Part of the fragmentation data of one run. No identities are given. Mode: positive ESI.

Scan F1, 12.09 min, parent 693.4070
201.038   100; 203.151   78; 248.964   46; 259.203   39; 313.210   50
352.280   39; 407.781   43; 430.352   39; 440.965   57; 463.272   41
467.244   41; 496.275   39; 528.743   65; 558.433   39; 561.311   41
579.350   41; 621.875   39; 635.390   41; 653.270   43; 674.780   43
676.086   70; 676.244   46; 693.405   50

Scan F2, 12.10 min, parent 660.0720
135.025   11; 148.114   7; 199.098   8; 199.116   8; 267.109   13
294.225   8; 300.968   9; 303.991   8; 370.920   12; 374.003   9
378.278   9; 387.197   18; 387.210   16; 389.266   49; 417.312   12
441.087   14; 491.261   10; 531.473   9; 532.193   10; 545.863   12
546.016   8; 559.545   8; 576.261   9; 622.356   9; 622.826   8
625.440   8; 643.442   9; 660.077   100

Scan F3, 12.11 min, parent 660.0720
113.063   76; 179.086   59; 199.103   71; 213.118   61; 222.149   44
227.127   90; 284.793   100; 303.782   51; 323.213   59; 342.182   46
357.175   56; 398.170   51; 409.414   49; 427.820   59; 468.290   90
475.301   54; 481.147   98; 483.369   51; 491.275   59; 492.280   54
502.037   80; 509.244   66; 509.351   54; 544.142   68; 546.333   61
589.356   46; 634.876   54; 642.320   68

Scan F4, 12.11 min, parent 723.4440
148.103   44; 265.138   49; 283.174   56; 312.169   46; 357.268   51
358.277   51; 404.971   95; 456.001   95; 469.225   54; 484.000   73
500.337   88; 530.294   44; 533.691   59; 552.618   44; 592.316   49
621.856   59; 642.981   44; 664.951   59; 687.372   46; 694.427   100
695.435   49; 695.826   49; 705.971   46; 706.321   59; 708.252   54

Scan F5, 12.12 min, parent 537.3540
120.091   25; 125.021   25; 186.913   32; 188.043   29; 205.022   30
216.922   33; 233.059   33; 240.185   100; 247.133   26; 286.251   30
308.925   39; 320.215   26; 325.082   25; 326.919   58; 335.244   34
348.325   37; 367.190   25; 369.083   38; 374.912   37; 390.333   36
391.274   26; 407.153   25; 411.084   25; 424.343   26; 443.384   28
457.325   51; 493.297   26; 496.305   99

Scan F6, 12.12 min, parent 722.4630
191.782   13; 203.191   17; 236.131   13; 266.177   17; 283.835   12
288.186   19; 292.838   13; 389.203   16; 403.191   13; 436.111   14
440.396   12; 458.894   12; 467.336   27; 480.293   15; 491.722   15
492.252   12; 537.286   13; 552.923   15; 554.321   14; 592.370   16
624.449   13; 629.767   13; 642.868   20; 665.412   18; 676.418   12
694.957   21; 722.465   100

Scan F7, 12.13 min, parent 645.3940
89.057   38; 119.093   79; 133.084   32; 134.088   41; 149.133   36
156.037   38; 156.182   32; 218.136   32; 221.137   32; 282.752   34
292.212   91; 307.133   36; 315.174   36; 388.248   45; 411.300   34
423.183   71; 433.389   36; 443.448   34; 468.909   36; 520.196   55
552.398   43; 564.934   34; 571.331   39; 588.384   41; 601.403   39
604.144   36; 633.159   100

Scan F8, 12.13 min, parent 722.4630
148.957   11; 175.087   8; 175.099   8; 241.108   7; 277.189   9
282.857   9; 289.237   18; 339.796   11; 352.718   11; 376.312   23
391.913   8; 411.178   14; 412.134   13; 432.283   8; 438.282   8
446.266   32; 475.292   15; 525.901   8; 550.348   8; 565.359   14
582.053   9; 593.903   11; 630.846   8; 681.506   9; 698.427   10
704.559   8; 715.473   8; 722.471   100

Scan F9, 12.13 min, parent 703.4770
85.098   16; 133.091   15; 220.175   16; 223.067   14; 253.288   13
265.165   33; 267.094   16; 281.054   14; 294.909   13; 323.801   17
334.196   17; 355.079   30; 371.097   14; 372.111   16; 377.933   18
432.712   14; 443.049   15; 503.116   14; 563.500   14; 563.517   17
564.494   13; 573.315   22; 587.394   13; 624.513   19; 643.489   14
674.436   38; 703.478   100

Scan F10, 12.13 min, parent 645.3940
85.109   92; 115.111   32; 118.086   29; 133.089   27; 137.131   29
173.137   71; 182.123   38; 210.129   73; 225.165   41; 225.254   32
305.155   27; 307.233   77; 342.309   30; 349.190   53; 384.270   39
436.315   27; 458.242   36; 460.285   32; 471.001   39; 481.845   30
489.296   27; 517.299   30; 561.000   30; 584.971   36; 591.237   38
604.293   30; 627.196   100; 633.570   51

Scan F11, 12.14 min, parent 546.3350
116.079   34; 133.078   36; 172.101   38; 175.116   34; 205.066   34
226.950   47; 237.224   40; 260.091   79; 269.161   62; 276.105   45
278.147   36; 278.248   34; 278.285   38; 319.982   75; 347.115   34
393.308   53; 432.930   36; 461.278   53; 467.296   100; 483.302   75
487.225   38; 487.297   42; 505.314   34; 505.388   42; 506.329   36
506.482   38

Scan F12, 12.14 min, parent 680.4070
157.130   10; 164.920   6; 169.097   14; 200.131   7; 223.885   6
298.296   21; 301.290   11; 315.189   7; 318.160   9; 329.174   8
376.313   8; 399.002   6; 448.004   8; 448.241   9; 451.508   6
467.317   8; 478.135   7; 551.185   22; 573.352   7; 593.249   6
598.982   11; 617.349   6; 618.213   6; 634.396   7; 640.357   6
660.419   6; 664.427   6; 680.412   100

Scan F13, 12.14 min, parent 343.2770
81.069   59; 91.054   72; 95.052   100; 97.096   56; 111.118   62
117.056   59; 133.085   62; 137.132   78; 143.088   66; 145.029   56
145.109   72; 168.096   66; 217.085   69; 229.201   56; 232.214   56
252.186   78; 261.073   88; 262.122   59; 262.161   56; 266.161   75
273.236   66; 280.215   84; 297.256   59; 302.091   75; 325.201   62
326.253   59; 326.284   62

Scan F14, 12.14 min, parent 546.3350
75.101   40; 80.056   30; 107.034   41; 175.100   33; 193.127   30
213.082   25; 221.170   100; 251.242   33; 263.168   33; 290.895   26
327.230   25; 343.191   38; 351.138   38; 420.775   69; 425.922   30
430.725   41; 449.238   27; 449.280   30; 460.359   36; 499.383   53
506.347   38; 518.332   27

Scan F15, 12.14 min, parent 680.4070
111.120   19; 133.090   13; 249.003   12; 288.006   11; 297.281   11
309.283   14; 339.109   14; 340.076   13; 390.659   13; 403.067   10
420.368   10; 485.053   10; 504.348   11; 528.364   100; 569.743   30
592.725   44; 599.191   11; 609.387   11; 640.947   12; 642.426   13
646.278   12; 650.420   14; 650.926   12; 651.438   18

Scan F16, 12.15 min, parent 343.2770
57.066   20; 95.089   33; 115.063   26; 121.101   37; 124.118   20
132.994   22; 133.102   28; 134.029   32; 159.000   22; 160.081   40
160.108   30; 165.114   20; 190.120   33; 195.129   21; 202.158   29
240.062   39; 248.152   34; 255.112   33; 268.118   26; 274.228   22
283.076   30; 285.223   25; 289.184   22; 297.261   26; 326.280   28
326.294   27; 328.186   22; 343.280   100

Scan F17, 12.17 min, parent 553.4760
95.087   7; 107.967   8; 109.098   4; 137.096   5; 138.089   4
154.113   12; 154.120   21; 154.128   7; 172.135   100; 184.894   6
193.003   3; 193.023   5; 200.194   4; 201.152   5; 233.081   4
247.132   4; 257.084   6; 334.223   4; 354.285   7; 354.306   7
367.190   4; 422.988   4; 431.008   4; 438.137   6; 491.104   4
510.347   5; 513.396   4; 525.341   6

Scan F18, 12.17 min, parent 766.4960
134.108   46; 219.089   52; 276.140   46; 310.154   52; 371.181   65
407.219   43; 462.317   43; 467.199   100; 480.342   41; 552.672   54
578.437   43; 681.879   43; 692.466   39; 693.506   54; 759.329   39

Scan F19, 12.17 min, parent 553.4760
135.122   5; 154.124   73; 154.889   8; 172.135   100; 173.140   6
205.923   17; 209.135   9; 249.111   4; 250.134   5; 259.159   4
259.907   4; 266.075   5; 273.152   6; 303.090   6; 314.070   6
338.250   7; 340.055   4; 355.082   5; 367.965   5; 397.221   5
425.350   5; 454.160   5; 466.820   5; 466.980   9; 477.270   10
507.351   6; 513.284   6; 513.323   5

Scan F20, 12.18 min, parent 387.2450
82.073   24; 95.085   37; 113.028   34; 119.089   28; 123.116   28
126.127   24; 143.092   30; 147.022   34; 175.053   25; 177.076   30
189.069   26; 203.103   25; 217.103   49; 219.101   26; 225.168   27
233.024   35; 233.145   42; 238.169   27; 240.146   38; 250.127   31
259.159   26; 263.289   100; 273.164   29; 285.177   31; 287.190   26
304.972   27; 341.288   52; 373.257   30

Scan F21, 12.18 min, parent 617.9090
156.952   28; 166.089   52; 205.122   34; 224.099   100; 237.140   30
264.100   28; 267.179   37; 291.241   60; 315.132   30; 317.124   33
331.180   27; 357.148   40; 361.179   36; 469.340   39; 472.336   30
475.335   36; 490.302   27; 493.125   31; 495.661   30; 515.986   31
536.247   42; 583.878   36; 584.395   67

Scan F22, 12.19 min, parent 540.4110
72.045   47; 89.057   41; 101.058   45; 187.103   47; 205.093   60
207.107   43; 217.165   66; 254.151   62; 255.041   38; 270.227   40
273.140   36; 299.121   53; 308.122   41; 314.280   36; 327.200   36
330.286   36; 341.260   40; 350.276   43; 356.226   100; 369.234   40
412.246   36; 427.282   66; 441.817   57; 442.241   40; 459.225   60
477.136   45; 482.310   100; 513.320   38

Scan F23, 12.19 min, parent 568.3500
59.047   29; 69.071   40; 111.120   29; 117.085   34; 123.943   34
157.012   47; 164.099   53; 177.109   29; 251.151   39; 254.128   31
263.169   39; 268.108   50; 278.168   48; 278.198   44; 284.299   45
289.184   31; 297.102   55; 297.837   29; 305.216   48; 311.304   39
315.150   39; 331.350   76; 336.898   35; 348.174   34; 421.213   60
479.371   35; 527.416   100; 528.081   31

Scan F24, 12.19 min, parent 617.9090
201.170   22; 273.152   20; 281.091   13; 293.040   13; 306.176   13
309.333   16; 333.150   17; 461.296   13; 500.348   13; 560.369   17
578.335   15; 583.430   18; 584.372   28; 584.391   100; 584.890   33
600.624   19; 601.387   13; 601.433   36; 607.379   32

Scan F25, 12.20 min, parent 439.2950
115.962   11; 123.045   9; 159.074   10; 163.155   16; 173.036   9
177.175   16; 219.182   10; 241.195   10; 264.080   11; 269.233   10
275.195   22; 300.964   12; 324.127   19; 347.006   18; 353.330   12
357.138   9; 382.247   19; 393.235   9; 397.250   9; 398.198   10
398.224   10; 398.283   9; 398.311   18; 398.328   34; 399.275   100
399.296   44; 399.323   17; 401.782   9

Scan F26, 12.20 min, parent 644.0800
63.975   36; 103.077   34; 201.199   36; 203.167   34; 219.127   68
222.146   41; 263.136   32; 279.078   36; 301.076   38; 319.197   43
331.973   45; 361.256   43; 387.008   46; 388.246   38; 400.205   36
421.293   100; 459.280   32; 476.347   52; 481.293   34; 552.322   38
585.359   41; 600.281   38; 602.228   36; 603.230   38; 603.292   32
604.323   82; 615.708   64; 627.355   64

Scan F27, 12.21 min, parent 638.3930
180.074   6; 196.138   7; 206.156   7; 212.154   17; 243.044   7
250.150   6; 254.826   8; 266.177   8; 268.213   10; 283.264   24
283.285   11; 287.184   7; 311.296   100; 312.305   6; 323.241   10
327.137   6; 354.357   9; 357.360   6; 387.171   6; 441.233   10
509.437   8; 520.372   9; 523.602   8; 557.292   12; 578.949   7
593.393   7; 601.388   7; 609.428   10

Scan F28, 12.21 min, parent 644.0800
106.071   86; 177.114   63; 181.089   49; 212.141   44; 231.153   47
245.129   100; 246.996   47; 265.167   60; 266.183   58; 273.829   88
291.158   47; 299.187   63; 317.059   58; 335.700   44; 341.221   63
342.228   56; 435.125   44; 447.300   51; 447.774   47; 461.717   49
488.304   58; 543.087   63; 547.466   49; 599.010   63; 603.317   60
626.382   47; 627.393   51; 627.421   53

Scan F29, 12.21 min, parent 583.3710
200.201   26; 250.184   100; 275.224   24; 295.201   41; 313.176   29
324.043   23; 335.193   26; 357.141   42; 379.281   25; 427.151   21
460.343   31; 477.113   26; 494.439   27; 508.968   31; 532.851   42
537.250   29; 537.351   36; 542.261   29; 542.424   22; 543.280   24
543.311   22; 548.613   49; 553.516   22; 554.675   29; 556.370   57
581.859   31

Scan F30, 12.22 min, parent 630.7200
181.163   77; 196.084   65; 244.144   82; 246.126   50; 269.220   60
270.970   70; 281.146   60; 293.168   50; 334.187   47; 341.038   50
343.234   58; 356.125   60; 399.076   100; 403.228   47; 431.217   55
455.291   65; 466.274   50; 474.308   47; 513.431   50; 514.290   55
528.260   50; 532.990   50; 562.370   65; 572.478   50; 585.441   70
587.191   70; 596.328   50; 610.449   58

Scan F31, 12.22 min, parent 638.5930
147.067   10; 215.174   9; 223.073   9; 228.109   13; 260.125   10
283.257   59; 283.273   100; 284.275   11; 284.285   15; 311.294   75
311.324   45; 312.301   41; 314.115   10; 320.266   15; 327.144   12
335.259   13; 351.099   12; 378.880   29; 415.771   13; 469.241   12
485.409   10; 539.244   12; 549.440   17; 564.361   11; 598.296   12
602.461   16; 620.601   18; 622.444   12

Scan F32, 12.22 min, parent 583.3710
133.083   45; 163.078   55; 175.100   55; 267.070   80; 285.844   75
287.132   66; 323.127   57; 371.227   48; 393.369   45; 396.006   48
426.106   48; 440.928   52; 457.783   52; 461.190   75; 469.466   64
474.951   45; 478.961   45; 496.206   48; 499.588   68; 540.354   55
542.343   75; 542.467   48; 543.301   45; 548.436   73; 548.624   91
554.804   100; 567.464   45; 575.283   48

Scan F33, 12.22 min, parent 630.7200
87.043   44; 207.098   40; 268.150   71; 332.073   58; 332.977   40
354.337   60; 399.230   89; 464.318   78; 503.229   100; 512.761   40
526.871   44; 543.298   53; 544.970   44; 546.345   47; 585.505   40
591.300   53

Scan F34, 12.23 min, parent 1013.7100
245.189   4; 344.315   4; 493.843   6; 508.581   5; 624.182   3
637.958   3; 655.230   3; 660.088   3; 663.750   3; 682.716   3
733.669   3; 898.406   4; 926.766   4; 970.685   4; 971.849   5
1013.706   100

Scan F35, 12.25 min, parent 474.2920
87.064   32; 107.073   46; 109.105   37; 171.085   39; 179.052   36
221.125   34; 241.077   36; 244.847   36; 272.084   54; 289.141   41
315.136   30; 322.981   30; 328.247   36; 365.206   36; 387.893   30
389.095   41; 391.287   51; 398.296   42; 418.247   36; 430.189   51
432.300   36; 433.232   30; 433.253   32; 433.272   100; 433.306   41
433.327   37

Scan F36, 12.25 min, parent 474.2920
58.041   24; 90.973   24; 123.127   33; 127.036   26; 133.088   24
160.085   38; 189.050   35; 205.021   26; 209.086   41; 220.078   27
239.071   29; 242.095   27; 251.242   26; 260.089   26; 263.084   26
277.186   51; 303.154   70; 311.204   27; 312.306   30; 316.184   26
371.253   34; 397.254   29; 429.313   33; 433.247   100; 433.323   73
434.313   58; 435.235   38; 466.780   26

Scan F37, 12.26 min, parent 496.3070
133.090   100; 145.107   86; 171.098   25; 181.102   28; 181.915   33
223.752   33; 225.044   31; 236.742   42; 239.142   31; 278.995   28
300.823   32; 307.230   39; 315.206   39; 323.120   28; 328.147   61
347.269   78; 356.224   29; 371.215   26; 374.120   28; 393.099   26
413.299   39; 421.167   31; 451.314   46; 455.319   32; 455.341   49
458.370   35; 461.325   31; 494.589   29

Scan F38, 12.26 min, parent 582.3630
192.944   81; 231.126   49; 236.219   68; 239.167   76; 272.856   51
302.287   57; 302.836   54; 335.129   49; 337.104   49; 357.663   92
371.207   57; 393.298   49; 396.335   57; 409.287   59; 412.129   54
447.305   68; 489.206   54; 509.356   95; 521.411   100; 554.359   68

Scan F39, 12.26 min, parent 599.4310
102.104   43; 135.101   33; 187.149   43; 227.098   100; 275.087   46
290.143   61; 301.100   43; 309.194   39; 310.320   39; 339.096   33
347.240   37; 387.223   35; 397.203   56; 399.200   37; 404.678   63
415.230   35; 431.010   44; 443.309   46; 457.333   41; 507.325   46
515.200   37; 537.174   37; 558.362   39; 563.417   35; 581.559   35
582.377   37; 589.207   37; 597.028   39

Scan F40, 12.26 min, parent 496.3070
89.059   51; 109.100   40; 123.941   40; 123.946   46; 138.903   53
149.046   40; 169.987   44; 197.190   47; 209.068   47; 241.195   44
278.244   40; 297.240   62; 311.302   56; 334.089   49; 385.200   100
416.863   40; 451.328   56

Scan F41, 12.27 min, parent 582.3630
116.083   98; 244.914   42; 259.108   54; 278.147   40; 283.266   50
312.187   42; 321.156   96; 329.191   42; 334.226   44; 357.349   98
364.125   54; 364.294   38; 387.299   42; 395.081   100; 445.182   38
456.335   68; 465.186   40; 478.221   48; 505.497   86; 515.765   50
519.456   38; 522.725   46; 525.959   82; 537.009   40; 537.282   40
538.523   46; 555.351   68; 564.398   38

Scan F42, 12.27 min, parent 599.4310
175.132   38; 221.138   36; 265.167   45; 324.224   100; 337.139   34
352.193   36; 355.976   34; 371.235   62; 401.226   42; 423.749   40
441.400   43; 465.138   89; 507.321   96; 516.919   40; 524.274   60
541.078   34; 553.303   40; 582.356   38; 585.359   43; 597.527   45

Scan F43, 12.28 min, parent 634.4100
133.102   42; 193.201   47; 228.187   44; 253.202   40; 255.107   100
259.047   42; 261.112   67; 269.870   67; 285.278   47; 294.791   56
300.232   67; 315.127   47; 357.247   44; 368.159   56; 385.375   44
388.940   42; 402.089   40; 493.001   60; 552.901   40; 564.934   42
565.460   60; 594.360   40; 601.367   44; 607.373   44; 617.372   47

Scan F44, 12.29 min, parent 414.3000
109.095   32; 131.079   47; 161.012   47; 161.139   33; 173.091   29
177.055   36; 177.170   69; 182.084   42; 200.159   55; 201.070   53
234.148   38; 240.025   88; 252.196   38; 263.274   36; 283.184   32
294.728   30; 301.197   100; 302.300   55; 306.210   32; 329.201   29
355.314   41; 369.288   38; 373.228   29; 373.257   38; 374.173   30
375.270   30; 388.166   35; 399.014   45

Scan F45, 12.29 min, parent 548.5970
64.981   31; 117.972   56; 138.907   44; 161.065   51; 235.090   27
237.118   100; 272.020   23; 277.223   26; 309.104   46; 317.193   28
334.246   26; 356.246   31; 388.367   24; 433.185   24; 433.291   26
453.379   40; 464.165   26; 467.293   47; 471.349   23; 477.304   53
485.298   31; 490.311   26; 502.309   27; 502.345   24; 505.375   23
507.326   26; 508.371   24; 508.410   26

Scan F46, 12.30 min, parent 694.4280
87.043   33; 135.079   56; 165.128   64; 213.122   49; 261.170   34
286.107   30; 309.263   51; 311.302   87; 312.089   64; 319.288   41
337.240   54; 355.692   31; 357.786   31; 371.193   41; 409.316   52
417.255   38; 475.363   34; 495.046   30; 502.314   46; 525.046   30
525.175   100; 555.203   30; 577.376   34; 630.086   56; 639.455   30
676.383   51; 678.444   31; 681.722   30

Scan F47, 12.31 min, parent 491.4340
91.049   3; 109.102   6; 111.115   3; 126.132   4; 154.124   100
155.124   6; 155.133   7; 171.150   27; 172.150   5; 213.215   4
213.849   3; 217.193   3; 225.108   4; 232.181   3; 275.175   3
309.256   3; 331.154   3; 450.258   3; 451.319   14; 462.233   8
474.431   5

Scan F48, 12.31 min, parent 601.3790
139.920   51; 231.213   25; 241.132   27; 241.145   34; 255.156   26
266.171   25; 274.142   26; 293.150   27; 310.147   58; 315.938   33
321.085   26; 325.960   27; 329.172   27; 355.255   42; 379.237   38
402.227   59; 505.345   71; 515.471   100; 535.948   34; 561.406   27
573.633   33; 582.056   41; 582.350   25; 589.848   26

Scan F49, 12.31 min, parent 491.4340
95.085   7; 154.127   100; 159.001   13; 160.133   8; 163.152   17
165.079   12; 171.142   6; 171.151   38; 171.160   25; 172.160   15
238.204   16; 261.114   11; 275.091   6; 292.173   6; 295.211   10
335.279   6; 359.229   8; 361.276   11; 388.202   8; 409.263   30
411.269   7; 429.168   21; 439.399   6; 443.304   6; 445.379   8
450.311   8; 473.269   8; 474.277   9

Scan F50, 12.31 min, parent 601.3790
133.086   6; 145.053   5; 171.110   5; 191.137   5; 192.023   5
195.004   5; 250.902   6; 251.063   5; 264.976   6; 272.133   8
296.245   8; 303.197   7; 323.196   5; 324.118   8; 331.062   5
357.207   14; 365.199   5; 371.236   5; 379.163   6; 384.244   6
391.207   5; 455.240   6; 468.378   6; 475.325   14; 509.353   5
542.241   5; 583.456   5; 601.382   100

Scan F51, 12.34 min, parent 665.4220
139.914   32; 163.111   35; 213.027   33; 237.112   37; 245.144   53
269.251   32; 301.084   58; 323.105   39; 327.163   40; 331.174   37
349.234   49; 360.235   61; 380.860   39; 389.112   58; 390.128   51
427.209   100; 453.232   56; 521.340   96; 524.492   37; 534.292   37
565.330   42; 566.864   40; 576.403   37; 619.392   63; 624.303   35
625.867   47; 629.532   58; 648.624   35

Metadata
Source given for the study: cover crops
Preparation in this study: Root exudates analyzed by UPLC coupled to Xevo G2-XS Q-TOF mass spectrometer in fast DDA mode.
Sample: material: root exudate
Data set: CoverCrop RootExudates LCMS/MS DDA
Tags: cover crops
